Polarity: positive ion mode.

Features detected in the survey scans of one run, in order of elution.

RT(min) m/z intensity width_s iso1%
17.77 537.880 4.7e1 3 -
17.77 586.485 4.3e1 9 -
17.77 512.478 4.1e1 5 -
17.77 539.486 3.6e1 7 -
17.77 523.455 2.6e1 7 -
17.77 509.459 1.8e1 3 -
17.78 658.573 7.3e1 6 -
17.78 660.571 7.1e1 4 -
17.78 682.590 6.0e1 9 -
17.78 589.502 5.6e1 7 -
17.78 273.155 3.6e1 4 -
17.79 540.505 6.1e1 11 -
17.79 579.521 6.1e1 7 -
17.79 685.567 4.1e1 4 -
17.79 506.438 2.9e1 5 -
17.80 441.279 3.8e1 4 -
17.80 569.529 2.8e1 4 -
17.82 102.514 7.3e1 2 -
17.82 486.780 7.0e1 4 -
17.82 100.016 6.3e1 2 -
17.83 256.902 6.6e1 5 -
17.83 124.962 2.8e1 4 -
17.83 109.968 2.8e1 3 -
17.83 158.002 6.8e1 7 -
17.83 112.968 4.9e1 3 -
17.83 159.960 3.7e1 4 -
17.83 283.897 3.1e1 6 -
17.83 477.692 2.5e1 2 -
17.84 111.986 7.6e1 6 -
17.84 137.969 4.8e1 5 -
17.84 127.967 2.1e1 4 -
17.85 130.010 3.7e1 6 -
17.85 359.792 1.8e1 4 -
17.86 114.969 2.7e1 4 -
17.87 446.686 2.2e1 6 -
17.88 313.802 7.6e1 5 -
17.88 165.983 7.5e1 6 -
17.88 342.788 2.9e1 4 -
17.88 520.671 2.4e1 3 -
17.88 400.790 2.1e1 4 -
